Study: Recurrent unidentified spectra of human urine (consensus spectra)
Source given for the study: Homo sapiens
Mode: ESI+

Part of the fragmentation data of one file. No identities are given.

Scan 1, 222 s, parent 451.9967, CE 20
|mz|Height|
|---|---|
|134.060|2|
|303.958|3|
|372.039|100|
|388.034|1|
|390.050|2|
|451.997|3|

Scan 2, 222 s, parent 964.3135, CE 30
|mz|Height|
|---|---|
|144.081|9|
|188.071|8|
|202.087|7|
|205.097|10|
|229.097|30|
|230.081|26|
|247.108|68|
|271.108|9|
|276.123|10|
|331.129|9|
|332.113|13|
|349.140|13|
|350.124|12|
|367.150|100|

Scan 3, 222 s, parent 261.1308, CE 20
|mz|Height|
|---|---|
|261.131|100|

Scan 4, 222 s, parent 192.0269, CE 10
|mz|Height|
|---|---|
|191.976|1|
|191.995|1|
|192.027|100|
|192.065|7|
|192.077|2|
|192.102|13|
|192.113|2|
|192.138|2|
|192.159|1|

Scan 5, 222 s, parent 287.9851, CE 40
|mz|Height|
|---|---|
|85.029|2|
|97.992|4|
|116.002|8|
|134.013|7|
|190.018|3|
|206.013|5|
|208.028|100|
|224.001|3|
|224.023|3|
|226.039|39|
|269.974|4|
|287.985|23|

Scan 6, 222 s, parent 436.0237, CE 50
|mz|Height|
|---|---|
|116.002|9|
|134.013|8|
|134.060|11|
|206.013|9|
|208.028|100|
|223.014|8|
|224.001|6|
|224.023|4|
|226.039|40|
|241.025|28|
|259.035|7|
|269.974|9|
|287.985|49|
|305.996|10|

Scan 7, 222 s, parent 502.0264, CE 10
|mz|Height|
|---|---|
|313.967|1|
|388.093|1|
|405.024|1|
|502.026|100|

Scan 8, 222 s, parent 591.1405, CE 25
|mz|Height|
|---|---|
|175.023|14|
|307.065|100|

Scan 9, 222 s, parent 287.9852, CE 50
|mz|Height|
|---|---|
|56.965|1|
|85.029|2|
|97.992|4|
|116.002|8|
|134.013|6|
|148.991|2|
|167.002|4|
|180.033|1|
|184.028|1|
|185.012|2|
|190.018|7|
|208.028|100|
|226.039|34|
|287.985|2|

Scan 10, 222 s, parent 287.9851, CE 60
|mz|Height|
|---|---|
|56.965|9|
|85.029|2|
|97.992|5|
|116.002|12|
|134.013|9|
|148.991|9|
|166.018|3|
|167.002|22|
|180.033|4|
|184.028|4|
|185.012|15|
|190.018|19|
|208.028|100|
|226.039|34|

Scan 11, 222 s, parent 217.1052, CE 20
|mz|Height|
|---|---|
|112.076|1|
|217.105|100|

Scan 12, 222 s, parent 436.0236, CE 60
|mz|Height|
|---|---|
|56.965|3|
|97.992|5|
|116.002|11|
|134.013|8|
|134.060|7|
|190.018|4|
|206.013|3|
|208.028|100|
|223.014|6|
|224.001|4|
|226.039|36|
|241.025|21|
|259.035|5|
|287.985|8|

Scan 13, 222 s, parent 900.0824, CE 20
|mz|Height|
|---|---|
|152.071|4|
|254.011|2|
|275.992|4|
|320.033|27|
|394.052|100|
|438.042|25|
|510.026|4|
|545.115|10|
|625.073|4|

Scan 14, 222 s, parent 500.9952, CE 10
|mz|Height|
|---|---|
|269.977|1|
|361.050|3|
|421.038|100|
|439.050|1|
|441.008|5|

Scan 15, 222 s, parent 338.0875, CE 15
|mz|Height|
|---|---|
|162.055|81|
|338.087|100|

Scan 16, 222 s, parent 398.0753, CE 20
|mz|Height|
|---|---|
|114.066|3|
|167.056|3|
|222.076|1|
|222.112|1|
|223.144|1|
|224.148|2|
|251.139|1|
|252.142|2|
|266.032|100|
|398.074|12|

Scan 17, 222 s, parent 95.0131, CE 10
|mz|Height|
|---|---|
|95.013|100|
|95.049|1|

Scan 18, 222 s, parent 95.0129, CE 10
|mz|Height|
|---|---|
|95.013|100|
|95.049|1|

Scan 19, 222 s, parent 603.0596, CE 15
|mz|Height|
|---|---|
|357.053|5|
|372.039|97|
|372.109|3|
|373.042|2|
|375.064|2|
|390.050|7|
|390.118|1|
|437.009|12|
|451.996|100|
|452.998|2|
|470.007|4|
|523.104|8|
|523.172|2|

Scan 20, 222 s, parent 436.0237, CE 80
|mz|Height|
|---|---|
|56.965|33|
|97.991|8|
|116.002|17|
|134.013|13|
|134.060|8|
|140.013|8|
|148.991|8|
|167.002|26|
|184.028|6|
|185.012|20|
|190.018|18|
|208.028|100|
|226.039|40|
|241.024|11|

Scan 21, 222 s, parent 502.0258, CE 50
|mz|Height|
|---|---|
|56.964|12|
|122.059|20|
|154.931|16|
|172.009|31|
|172.942|60|
|190.020|35|
|190.952|33|
|215.999|39|
|224.022|15|
|234.010|100|
|252.021|56|
|264.000|13|
|295.956|29|
|313.967|54|

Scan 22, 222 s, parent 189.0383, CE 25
|mz|Height|
|---|---|
|68.049|7|
|84.080|14|
|85.064|6|
|100.075|13|
|107.049|18|
|121.064|5|
|128.070|6|
|129.054|6|
|129.102|7|
|134.060|41|
|135.044|7|
|139.002|6|
|162.055|6|
|189.038|100|

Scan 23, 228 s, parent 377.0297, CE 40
|mz|Height|
|---|---|
|56.965|2|
|83.976|11|
|101.987|6|
|119.997|3|
|124.991|2|
|143.002|4|
|161.012|3|
|164.002|3|
|182.013|93|
|200.023|100|
|207.992|4|
|218.034|7|
|226.003|30|
|244.013|24|

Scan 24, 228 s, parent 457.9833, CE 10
|mz|Height|
|---|---|
|334.037|32|
|378.027|100|
|396.040|2|
|398.054|1|
|415.972|4|
|418.007|1|
|457.984|54|

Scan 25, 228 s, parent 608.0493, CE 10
|mz|Height|
|---|---|
|97.873|2|
|134.912|2|
|174.052|2|
|275.992|9|
|359.053|4|
|367.211|3|
|377.027|2|
|439.012|100|
|440.010|4|
|456.984|15|
|474.996|3|
|504.485|2|
|572.630|2|
|608.044|3|

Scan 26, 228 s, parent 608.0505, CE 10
|mz|Height|
|---|---|
|51.000|5|
|69.952|5|
|88.004|5|
|152.070|9|
|174.053|7|
|174.069|5|
|214.266|5|
|275.991|21|
|325.780|6|
|439.012|100|
|441.363|5|
|456.985|16|
|488.174|6|
|544.911|5|

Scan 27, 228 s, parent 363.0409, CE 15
|mz|Height|
|---|---|
|114.066|1|
|187.096|2|
|245.078|1|
|275.059|4|
|283.024|1|
|288.017|1|
|293.081|2|
|319.026|1|
|319.050|17|
|319.087|2|
|335.046|1|
|345.047|1|
|361.034|2|
|363.040|100|

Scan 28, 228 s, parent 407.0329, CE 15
|mz|Height|
|---|---|
|194.013|3|
|212.023|5|
|256.014|5|
|261.126|3|
|268.022|3|
|284.996|5|
|309.065|3|
|327.076|100|
|345.086|13|
|346.986|3|
|363.051|3|
|389.033|2|
|389.079|4|
|407.036|99|

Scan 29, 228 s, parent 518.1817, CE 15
|mz|Height|
|---|---|
|223.144|3|
|251.140|1|
|378.027|1|
|379.151|1|
|397.161|100|
|421.038|10|
|457.983|1|
|518.182|3|

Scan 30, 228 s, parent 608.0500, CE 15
|mz|Height|
|---|---|
|53.058|2|
|133.026|2|
|174.052|2|
|239.014|2|
|253.817|3|
|275.991|4|
|287.985|3|
|359.056|15|
|377.026|3|
|432.027|5|
|439.012|100|
|456.984|3|
|559.051|2|
|608.058|4|

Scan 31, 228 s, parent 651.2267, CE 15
|mz|Height|
|---|---|
|153.020|2|
|247.109|3|
|275.992|4|
|331.038|4|
|367.151|100|
|385.049|5|
|391.059|2|
|420.078|2|
|421.036|3|
|421.069|24|
|495.495|2|
|518.152|2|
|536.201|3|
|545.166|2|

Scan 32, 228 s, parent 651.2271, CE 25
|mz|Height|
|---|---|
|205.098|4|
|229.098|15|
|230.082|10|
|247.108|42|
|271.108|6|
|301.027|7|
|331.038|22|
|331.129|5|
|332.113|5|
|349.141|7|
|350.124|6|
|367.151|100|
|385.049|10|
|421.069|11|

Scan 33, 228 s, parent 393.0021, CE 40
|mz|Height|
|---|---|
|95.013|3|
|108.045|40|
|120.045|2|
|124.040|3|
|140.964|3|
|179.975|3|
|181.990|3|
|197.985|100|
|212.001|2|
|215.996|5|
|248.001|88|
|266.011|4|
|287.061|2|
|305.022|6|

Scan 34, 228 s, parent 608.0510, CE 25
|mz|Height|
|---|---|
|196.035|3|
|226.002|10|
|244.013|3|
|269.975|15|
|275.992|5|
|287.986|76|
|305.996|13|
|315.066|6|
|333.039|14|
|333.077|6|
|359.056|85|
|377.029|3|
|377.068|3|
|439.013|100|

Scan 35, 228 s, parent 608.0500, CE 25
|mz|Height|
|---|---|
|152.071|14|
|196.035|13|
|272.831|6|
|275.991|29|
|287.985|33|
|305.995|7|
|331.039|8|
|333.039|22|
|352.362|7|
|359.055|100|
|415.356|6|
|439.013|30|
|473.414|6|
|479.238|6|

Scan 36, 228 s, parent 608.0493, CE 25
|mz|Height|
|---|---|
|174.052|4|
|196.034|4|
|218.191|4|
|269.975|5|
|275.991|12|
|287.985|41|
|293.815|4|
|333.038|14|
|359.055|100|
|361.061|4|
|377.029|6|
|439.013|33|
|456.968|4|
|536.172|4|

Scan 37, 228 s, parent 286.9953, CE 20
|mz|Height|
|---|---|
|92.962|12|
|108.045|4|
|142.978|16|
|160.988|12|
|197.986|4|
|199.999|21|
|200.983|56|
|218.010|100|
|218.994|10|
|225.004|5|
|225.979|6|
|227.144|7|
|243.005|45|
|269.191|7|

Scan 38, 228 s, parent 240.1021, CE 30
|mz|Height|
|---|---|
|114.066|1|
|160.076|1|
|196.112|1|
|197.985|1|
|240.102|100|

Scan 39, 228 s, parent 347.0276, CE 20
|mz|Height|
|---|---|
|147.077|2|
|200.000|4|
|200.984|7|
|218.010|24|
|225.017|4|
|225.978|2|
|226.002|2|
|243.005|100|
|261.015|3|
|267.028|2|
|286.950|3|
|286.995|4|
|303.958|3|
|304.961|11|

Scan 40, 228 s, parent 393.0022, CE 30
|mz|Height|
|---|---|
|108.045|11|
|179.975|1|
|197.985|71|
|215.996|3|
|217.097|1|
|248.001|100|
|266.011|7|
|287.061|2|
|303.007|2|
|305.022|60|
|321.017|2|
|323.033|5|

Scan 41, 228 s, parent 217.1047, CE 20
|mz|Height|
|---|---|
|217.105|100|

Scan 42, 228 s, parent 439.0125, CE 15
|mz|Height|
|---|---|
|269.975|5|
|287.985|29|
|305.996|7|
|359.055|100|
|377.066|2|
|439.012|53|

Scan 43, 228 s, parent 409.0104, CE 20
|mz|Height|
|---|---|
|226.015|15|
|233.011|6|
|244.026|13|
|251.994|7|
|256.093|3|
|268.024|3|
|269.021|100|
|287.032|7|
|288.065|3|
|306.956|9|
|329.012|3|
|329.052|9|
|348.978|39|
|366.989|9|

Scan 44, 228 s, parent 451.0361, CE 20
|mz|Height|
|---|---|
|178.225|9|
|188.797|6|
|220.015|20|
|227.000|8|
|249.763|6|
|269.010|100|
|281.047|9|
|299.057|31|
|306.956|13|
|311.057|73|
|335.057|7|
|371.043|19|
|371.078|8|
|451.038|31|

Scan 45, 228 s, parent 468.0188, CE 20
|mz|Height|
|---|---|
|142.938|41|
|204.009|4|
|248.035|6|
|293.056|100|
|348.069|1|

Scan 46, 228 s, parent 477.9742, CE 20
|mz|Height|
|---|---|
|150.055|36|
|186.969|25|
|221.984|50|
|230.958|39|
|239.995|38|
|248.969|34|
|263.995|26|
|291.990|33|
|292.905|24|
|310.915|28|
|319.952|87|
|328.926|30|
|380.006|100|
|398.017|26|

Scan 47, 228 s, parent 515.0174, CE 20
|mz|Height|
|---|---|
|118.017|3|
|134.957|3|
|174.052|5|
|178.228|9|
|194.144|3|
|275.991|8|
|285.947|4|
|303.957|9|
|331.038|26|
|345.979|26|
|375.027|100|
|382.075|4|
|435.160|3|
|454.984|12|

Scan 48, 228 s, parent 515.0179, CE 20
|mz|Height|
|---|---|
|119.092|2|
|164.105|3|
|174.053|5|
|178.226|4|
|275.991|3|
|285.948|3|
|303.958|8|
|331.039|26|
|345.980|27|
|373.302|2|
|375.028|100|
|427.927|2|
|454.985|12|
|470.696|2|

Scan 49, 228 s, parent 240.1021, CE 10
|mz|Height|
|---|---|
|197.985|1|
|240.102|100|

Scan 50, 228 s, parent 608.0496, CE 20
|mz|Height|
|---|---|
|152.071|3|
|174.052|3|
|239.106|2|
|275.991|8|
|287.985|14|
|305.996|3|
|333.038|8|
|333.247|3|
|359.055|63|
|359.227|2|
|377.029|6|
|429.339|3|
|439.012|100|
|571.801|3|

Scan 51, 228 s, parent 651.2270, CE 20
|mz|Height|
|---|---|
|178.223|10|
|196.035|5|
|229.098|5|
|247.108|14|
|275.991|7|
|331.039|20|
|349.049|4|
|367.151|100|
|385.048|13|
|421.037|7|
|421.070|32|
|500.486|4|
|572.057|4|
|586.900|5|

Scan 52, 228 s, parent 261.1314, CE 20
|mz|Height|
|---|---|
|261.131|100|

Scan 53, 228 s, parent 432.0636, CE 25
|mz|Height|
|---|---|
|134.060|10|
|152.071|14|
|269.974|18|
|280.047|4|
|287.985|100|
|299.962|11|
|305.996|13|
|331.974|8|
|332.061|7|
|334.096|7|
|352.050|4|
|352.069|6|
|370.062|19|
|388.072|6|

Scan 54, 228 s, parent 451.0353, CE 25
|mz|Height|
|---|---|
|152.071|3|
|219.017|5|
|220.014|27|
|226.999|17|
|268.012|3|
|269.010|100|
|281.046|29|
|299.057|41|
|306.956|13|
|311.057|37|
|353.070|4|
|371.041|8|
|391.014|4|
|451.036|3|

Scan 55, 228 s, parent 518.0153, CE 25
|mz|Height|
|---|---|
|134.061|9|
|152.071|4|
|171.106|4|
|226.016|6|
|269.022|11|
|287.985|24|
|306.065|5|
|306.957|5|
|334.037|100|
|348.978|6|
|358.056|5|
|378.026|34|
|385.060|9|
|421.039|75|

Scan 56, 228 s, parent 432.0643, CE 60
|mz|Height|
|---|---|
|97.991|2|
|116.002|8|
|134.012|7|
|134.060|19|
|178.228|2|
|190.017|5|
|192.011|3|
|206.012|5|
|208.028|100|
|220.006|3|
|226.039|43|
|238.016|4|
|287.985|17|
|305.995|3|

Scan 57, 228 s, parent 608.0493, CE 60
|mz|Height|
|---|---|
|134.060|31|
|178.228|12|
|182.012|15|
|196.035|16|
|200.023|10|
|206.012|13|
|208.028|100|
|226.002|32|
|226.038|34|
|269.975|11|
|282.169|8|
|287.985|51|
|305.994|9|
|488.066|7|

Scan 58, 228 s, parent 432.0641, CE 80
|mz|Height|
|---|---|
|51.940|5|
|56.965|10|
|97.991|5|
|116.002|9|
|134.013|8|
|134.060|12|
|148.991|7|
|167.001|17|
|178.226|4|
|180.033|4|
|185.012|13|
|190.018|17|
|208.028|100|
|226.039|40|

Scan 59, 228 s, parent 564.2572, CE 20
|mz|Height|
|---|---|
|114.066|5|
|187.072|5|
|189.203|5|
|197.167|5|
|214.095|5|
|275.991|11|
|281.312|5|
|358.688|37|
|359.189|6|
|370.710|5|
|379.198|5|
|379.738|5|
|430.991|5|
|564.257|100|

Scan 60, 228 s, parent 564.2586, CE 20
|mz|Height|
|---|---|
|69.041|4|
|86.956|4|
|108.022|3|
|114.066|6|
|129.956|4|
|175.119|4|
|196.969|4|
|197.226|4|
|275.992|5|
|358.689|30|
|359.189|4|
|371.133|3|
|496.747|3|
|564.258|100|
